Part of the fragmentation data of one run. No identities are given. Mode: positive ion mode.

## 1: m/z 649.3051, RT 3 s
mass_to_charge: [111.046, 129.056, 155.072, 156.076, 173.083, 217.107, 649.304]
abundance: [130, 40, 1000, 145, 216, 347, 246]

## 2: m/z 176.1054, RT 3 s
mass_to_charge: [82.054, 83.062, 87.046, 88.022, 93.046, 94.053, 95.062, 108.069, 120.057, 134.073, 135.079, 136.084, 149.025, 153.091, 161.084, 176.106]
abundance: [445, 49, 91, 203, 43, 186, 187, 174, 77, 532, 1000, 93, 42, 48, 99, 844]

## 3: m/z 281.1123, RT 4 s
mass_to_charge: [89.061, 107.071, 147.056, 149.025, 149.072, 175.053, 193.063, 193.100, 200.203, 219.076, 220.083, 237.087, 238.094]
abundance: [372, 289, 55, 49, 47, 153, 51, 260, 47, 1000, 143, 486, 50]

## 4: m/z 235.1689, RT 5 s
mass_to_charge: [87.046, 88.023, 173.991, 179.109, 193.100, 227.140, 235.173]
abundance: [42, 56, 41, 161, 161, 40, 1000]

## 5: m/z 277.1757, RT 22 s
mass_to_charge: [84.961, 100.077, 112.077, 114.092, 130.088, 131.091, 174.115, 175.119]
abundance: [67, 622, 177, 82, 629, 41, 1000, 107]

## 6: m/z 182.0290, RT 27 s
mass_to_charge: [113.964, 116.966, 123.044, 130.982, 131.974, 136.076, 141.958, 144.997, 156.997, 159.013, 159.969, 160.013, 161.009, 165.054]
abundance: [481, 136, 43, 176, 274, 115, 89, 136, 69, 1000, 135, 117, 41, 51]

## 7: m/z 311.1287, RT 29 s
mass_to_charge: [187.031, 205.040, 206.045, 207.038, 311.129]
abundance: [18, 374, 27, 154, 1000]

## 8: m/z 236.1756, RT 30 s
mass_to_charge: [84.961, 88.076, 89.081, 148.089, 149.071, 155.072, 169.935, 176.082, 183.912, 193.111, 201.922, 203.938, 207.136, 208.140, 213.922, 214.927, 231.937, 236.175]
abundance: [63, 1000, 58, 61, 348, 96, 113, 120, 154, 70, 161, 173, 975, 140, 619, 89, 99, 587]

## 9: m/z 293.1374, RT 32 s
mass_to_charge: [84.913, 84.961, 120.082, 177.046, 179.083, 185.923, 221.071, 226.895, 248.003, 248.036, 249.009, 252.979, 253.885, 265.065, 266.015, 266.048, 267.020, 276.034]
abundance: [465, 884, 426, 236, 257, 225, 236, 396, 378, 256, 500, 240, 974, 937, 335, 319, 245, 1000]

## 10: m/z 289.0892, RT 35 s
mass_to_charge: [84.961, 114.093, 124.077, 158.119, 237.912, 265.896, 267.887]
abundance: [351, 304, 407, 315, 1000, 323, 834]

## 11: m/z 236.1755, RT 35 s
mass_to_charge: [84.961, 88.041, 88.076, 148.089, 149.073, 155.070, 169.933, 183.915, 201.923, 203.938, 207.136, 208.140, 213.922, 214.089, 214.926, 219.937, 231.933, 236.175]
abundance: [54, 48, 274, 65, 110, 83, 159, 165, 201, 194, 1000, 141, 766, 57, 68, 72, 137, 607]

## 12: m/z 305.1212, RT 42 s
mass_to_charge: [112.959, 155.071, 155.203, 197.893, 215.903, 235.741, 243.812, 253.885, 263.907, 279.037, 297.936, 300.290, 305.120]
abundance: [24, 58, 24, 35, 29, 26, 26, 148, 84, 26, 29, 28, 1000]

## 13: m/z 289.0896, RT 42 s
mass_to_charge: [84.961, 137.105, 158.121, 187.060, 237.912, 245.064, 248.903, 256.942, 265.900, 267.887, 270.803, 285.897]
abundance: [437, 174, 198, 271, 827, 237, 246, 263, 254, 1000, 203, 359]

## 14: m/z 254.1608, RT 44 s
mass_to_charge: [149.071, 192.077, 193.083, 209.103, 210.106, 213.923]
abundance: [107, 1000, 115, 545, 80, 56]

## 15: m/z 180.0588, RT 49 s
mass_to_charge: [111.970, 116.966, 121.065, 124.052, 128.988, 129.980, 129.988, 130.982, 139.125, 139.984, 156.983, 157.976, 158.977, 163.050, 165.037, 174.985, 176.980, 180.062]
abundance: [229, 141, 49, 43, 47, 97, 53, 362, 42, 51, 41, 44, 360, 67, 48, 321, 163, 1000]

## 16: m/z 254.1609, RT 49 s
mass_to_charge: [149.071, 192.077, 193.080, 209.103, 210.107, 213.926]
abundance: [68, 1000, 119, 606, 73, 53]

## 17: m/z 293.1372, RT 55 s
mass_to_charge: [84.961, 230.841, 242.894, 253.885, 289.262]
abundance: [315, 194, 278, 1000, 190]

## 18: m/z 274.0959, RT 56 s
mass_to_charge: [84.961, 95.065, 102.971, 125.109, 151.895, 152.019, 182.194, 188.083, 214.060, 217.107, 226.897, 231.089, 232.930, 257.067]
abundance: [454, 217, 312, 370, 240, 223, 251, 976, 776, 386, 527, 1000, 339, 514]

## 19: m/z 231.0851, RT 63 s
mass_to_charge: [84.960, 87.046, 102.971, 111.045, 171.068, 174.130, 178.950, 187.088, 188.080, 192.914, 194.944, 200.045, 208.958, 209.960, 210.924, 214.062, 215.064, 231.089]
abundance: [49, 8, 15, 6, 42, 11, 16, 7, 7, 34, 9, 9, 120, 11, 39, 72, 6, 1000]

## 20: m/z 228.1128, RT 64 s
mass_to_charge: [84.961, 102.971, 155.977, 174.902, 178.950, 187.088, 188.082, 192.911, 208.958, 210.921, 213.066, 213.927, 214.059, 220.887, 220.908, 220.929]
abundance: [545, 71, 72, 89, 95, 68, 138, 450, 969, 513, 88, 64, 1000, 60, 86, 96]

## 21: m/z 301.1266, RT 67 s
mass_to_charge: [214.058, 215.065, 301.127]
abundance: [282, 31, 1000]

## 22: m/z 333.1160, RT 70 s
mass_to_charge: [83.876, 95.060, 140.068, 144.875, 176.202, 333.115]
abundance: [30, 25, 224, 28, 29, 1000]

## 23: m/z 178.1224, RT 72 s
mass_to_charge: [88.023, 91.056, 119.051, 120.054, 121.066, 149.073, 154.944, 155.977, 172.955, 174.988, 178.125]
abundance: [42, 134, 492, 48, 31, 43, 29, 121, 176, 425, 1000]

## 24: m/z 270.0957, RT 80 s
mass_to_charge: [84.961, 100.077, 123.093, 149.072, 156.177, 174.901, 192.913, 203.885, 208.928, 210.924, 220.908, 238.919, 246.884, 247.053, 248.904, 261.893, 266.914, 270.096]
abundance: [259, 51, 1000, 81, 474, 57, 225, 70, 54, 164, 52, 56, 79, 57, 163, 62, 86, 800]

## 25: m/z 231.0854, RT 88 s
mass_to_charge: [84.016, 84.961, 87.045, 102.971, 155.977, 164.985, 171.068, 174.130, 176.940, 192.913, 208.957, 210.907, 210.924, 212.908, 212.953, 214.062, 231.089]
abundance: [15, 155, 18, 25, 20, 17, 65, 19, 23, 87, 123, 17, 76, 15, 25, 66, 1000]

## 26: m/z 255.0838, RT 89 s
mass_to_charge: [84.961, 89.060, 107.072, 133.086, 140.069, 149.071, 150.076, 169.935, 193.097, 195.141, 200.920, 213.923, 218.931, 228.916, 231.935, 232.932, 239.120, 250.942]
abundance: [133, 242, 189, 49, 61, 1000, 124, 46, 265, 69, 84, 357, 86, 62, 47, 58, 45, 132]

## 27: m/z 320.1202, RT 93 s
mass_to_charge: [87.046, 111.149, 129.053, 146.098, 171.065, 214.061, 232.072, 303.103, 303.145]
abundance: [444, 496, 668, 424, 557, 778, 1000, 445, 866]

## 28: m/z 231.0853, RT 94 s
mass_to_charge: [81.071, 84.961, 155.976, 171.067, 174.130, 176.939, 192.914, 202.917, 208.960, 210.924, 214.061, 214.140, 231.089]
abundance: [20, 212, 20, 34, 29, 51, 141, 26, 188, 91, 80, 18, 1000]

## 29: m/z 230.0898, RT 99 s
mass_to_charge: [84.960, 102.971, 120.982, 145.022, 155.977, 174.902, 192.913, 202.918, 208.959, 210.924, 214.062, 226.970]
abundance: [1000, 169, 118, 90, 171, 107, 628, 132, 599, 635, 452, 123]

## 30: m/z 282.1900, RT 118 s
mass_to_charge: [88.077, 89.060, 117.092, 133.086, 149.071, 167.081, 177.113, 192.079, 193.099, 207.113, 214.062, 237.138]
abundance: [47, 1000, 47, 378, 819, 605, 240, 41, 83, 286, 108, 52]

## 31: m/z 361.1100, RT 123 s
mass_to_charge: [86.098, 113.115, 194.006, 232.932, 259.082, 273.067, 274.715, 289.094, 291.078, 361.110]
abundance: [45, 12, 13, 17, 26, 23, 13, 58, 26, 1000]

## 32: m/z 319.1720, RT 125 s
mass_to_charge: [303.094, 319.172]
abundance: [5, 1000]

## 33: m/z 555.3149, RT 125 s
mass_to_charge: [145.074, 189.063, 289.152, 290.155]
abundance: [131, 65, 1000, 172]

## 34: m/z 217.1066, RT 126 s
mass_to_charge: [83.050, 89.060, 101.060, 111.044, 127.076, 129.055, 155.070, 156.074, 173.081, 174.084, 194.943, 199.096, 201.066, 217.110]
abundance: [162, 94, 116, 527, 51, 228, 1000, 113, 755, 75, 373, 77, 67, 942]

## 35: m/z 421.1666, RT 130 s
mass_to_charge: [100.910, 116.108, 123.093, 124.096, 140.070, 155.071, 375.166, 394.108, 421.167]
abundance: [14, 16, 28, 27, 15, 25, 30, 18, 1000]

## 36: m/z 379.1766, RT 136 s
mass_to_charge: [188.080, 189.101, 207.056, 214.059, 233.072, 335.141, 336.147, 362.122, 363.134, 379.177]
abundance: [54, 9, 13, 48, 11, 13, 15, 85, 18, 1000]

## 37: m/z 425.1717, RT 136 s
mass_to_charge: [207.054, 221.073, 233.069, 247.088, 251.080, 277.099, 291.116, 335.138, 379.164, 380.167]
abundance: [121, 66, 154, 54, 96, 95, 84, 155, 1000, 203]

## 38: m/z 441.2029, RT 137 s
mass_to_charge: [184.171, 293.142, 319.116, 320.118, 441.201]
abundance: [9, 41, 213, 49, 1000]

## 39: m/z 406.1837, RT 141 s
mass_to_charge: [163.028, 181.041, 251.080, 252.088, 255.058, 273.064, 301.065, 317.095, 319.116, 320.126, 361.116, 362.127, 389.188, 406.184]
abundance: [229, 67, 1000, 65, 56, 216, 89, 57, 253, 80, 611, 66, 74, 637]

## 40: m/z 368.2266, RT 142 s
mass_to_charge: [87.045, 89.061, 103.076, 133.087, 151.089, 152.091, 155.071, 173.083, 217.107, 218.113, 239.093, 240.096, 275.060, 289.042, 293.070, 347.133]
abundance: [45, 101, 73, 48, 328, 46, 46, 139, 456, 43, 1000, 99, 395, 111, 681, 49]

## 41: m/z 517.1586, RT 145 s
mass_to_charge: [301.059, 302.062, 319.070, 320.073]
abundance: [1000, 147, 349, 51]

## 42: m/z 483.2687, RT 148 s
mass_to_charge: [83.086, 149.071, 167.081, 168.085, 249.159]
abundance: [205, 123, 1000, 99, 119]

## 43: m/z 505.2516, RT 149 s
mass_to_charge: [239.089, 240.092, 289.152, 290.155, 291.030, 309.041]
abundance: [1000, 131, 247, 50, 96, 234]

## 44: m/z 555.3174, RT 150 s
mass_to_charge: [145.074, 189.063, 289.152, 290.155]
abundance: [147, 66, 1000, 174]

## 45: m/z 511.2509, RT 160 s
mass_to_charge: [511.251]
abundance: [1000]

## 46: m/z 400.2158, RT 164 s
mass_to_charge: [87.046, 89.060, 103.077, 104.079, 117.056, 123.093, 133.086, 140.068, 147.101, 161.083, 177.112, 205.107, 219.089, 327.201, 355.197, 385.244]
abundance: [59, 560, 1000, 73, 177, 54, 427, 84, 292, 47, 107, 60, 45, 119, 76, 78]

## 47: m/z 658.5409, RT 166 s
mass_to_charge: [135.947, 153.957, 175.979, 177.994, 193.990, 203.995, 204.977, 205.987, 212.204, 224.001, 266.045, 351.053, 379.048, 380.036]
abundance: [195, 139, 476, 44, 68, 64, 140, 1000, 45, 178, 485, 50, 156, 91]

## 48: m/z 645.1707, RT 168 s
mass_to_charge: [119.002, 145.017, 163.028, 181.038, 191.023, 192.026, 209.033, 365.065, 366.068, 383.076]
abundance: [59, 52, 533, 146, 812, 48, 153, 1000, 191, 175]

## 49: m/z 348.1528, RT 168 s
mass_to_charge: [84.082, 103.025, 123.118, 143.096, 147.052, 157.084, 165.063, 175.045, 176.049, 188.079, 202.108, 214.058, 232.069, 233.072, 251.088, 279.082, 331.125, 348.155]
abundance: [20, 23, 39, 47, 60, 26, 30, 385, 45, 189, 56, 35, 444, 51, 30, 37, 28, 1000]

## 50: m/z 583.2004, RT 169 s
mass_to_charge: [303.095, 304.098]
abundance: [1000, 173]

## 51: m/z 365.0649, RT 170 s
mass_to_charge: [84.960, 100.991, 119.002, 137.012, 145.017, 163.028, 164.031, 181.038, 191.023, 192.026, 209.033, 365.065]
abundance: [78, 58, 157, 59, 88, 957, 51, 287, 1000, 67, 203, 358]

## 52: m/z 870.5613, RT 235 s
mass_to_charge: [87.046, 89.061, 103.076, 104.080, 117.093, 133.088, 147.102, 148.107, 219.080]
abundance: [48, 198, 1000, 52, 45, 101, 444, 48, 165]

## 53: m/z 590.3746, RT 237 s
mass_to_charge: [87.045, 89.060, 101.061, 103.076, 104.080, 117.091, 133.086, 147.103, 149.073, 155.070, 177.115, 219.076, 243.075, 273.068, 342.115, 343.124, 351.126, 367.146]
abundance: [98, 287, 112, 1000, 53, 78, 170, 289, 48, 65, 62, 86, 44, 55, 574, 57, 44, 58]

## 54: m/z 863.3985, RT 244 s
mass_to_charge: [83.050, 111.044, 113.060, 129.055, 155.070, 156.074, 173.081, 197.081, 217.107, 261.133, 389.180, 457.206, 863.389]
abundance: [75, 175, 43, 53, 1000, 86, 358, 62, 254, 57, 187, 45, 75]

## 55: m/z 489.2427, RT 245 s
mass_to_charge: [83.050, 84.045, 111.044, 129.055, 155.070, 156.074, 173.081, 217.107, 261.133, 389.180, 433.206, 434.210]
abundance: [50, 220, 139, 41, 1000, 83, 273, 218, 51, 158, 625, 161]

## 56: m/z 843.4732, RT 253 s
mass_to_charge: [89.061, 145.075, 155.072, 173.083, 217.109, 219.079, 233.054, 333.142, 433.231, 434.232, 777.363]
abundance: [91, 48, 159, 55, 49, 57, 277, 294, 1000, 254, 46]

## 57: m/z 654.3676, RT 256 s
mass_to_charge: [83.050, 89.060, 111.044, 129.055, 133.086, 137.060, 155.070, 156.074, 173.081, 174.084, 217.107, 218.110, 261.133, 389.180, 433.207, 477.232, 609.312, 654.368]
abundance: [72, 201, 164, 62, 90, 67, 1000, 167, 342, 58, 280, 57, 100, 108, 82, 61, 78, 139]

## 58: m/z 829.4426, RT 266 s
mass_to_charge: [83.050, 87.045, 89.060, 111.044, 127.075, 129.055, 133.086, 137.060, 155.070, 156.074, 173.081, 181.086, 199.096, 217.107, 261.133, 389.180, 433.206, 477.233]
abundance: [67, 48, 307, 170, 47, 55, 150, 96, 1000, 91, 382, 44, 65, 264, 133, 90, 70, 50]

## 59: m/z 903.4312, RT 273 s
mass_to_charge: [111.044, 149.071, 155.070, 156.076, 173.081, 175.087, 193.097, 213.105, 217.107, 231.113, 259.107, 261.133, 303.133, 365.170, 389.180, 433.206, 581.271, 649.306]
abundance: [186, 186, 1000, 89, 313, 60, 224, 80, 419, 68, 310, 114, 69, 193, 60, 246, 61, 105]

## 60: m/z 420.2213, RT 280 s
mass_to_charge: [83.050, 101.060, 111.044, 112.048, 129.055, 130.058, 155.070, 156.074, 157.075, 173.081, 174.084, 175.086, 217.107, 218.110, 219.112, 347.160, 348.163, 420.219]
abundance: [171, 158, 546, 210, 298, 120, 1000, 604, 408, 753, 506, 407, 332, 319, 394, 265, 86, 230]

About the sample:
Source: Homo sapiens
Instrument: Q Exactive
Study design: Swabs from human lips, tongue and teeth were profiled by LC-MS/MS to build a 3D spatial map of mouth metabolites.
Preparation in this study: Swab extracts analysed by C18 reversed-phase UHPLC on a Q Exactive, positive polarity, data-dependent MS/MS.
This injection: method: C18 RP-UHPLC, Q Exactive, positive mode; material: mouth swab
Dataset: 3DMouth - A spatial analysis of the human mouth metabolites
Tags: Human, Swab, Mouth, Teeth
Accession: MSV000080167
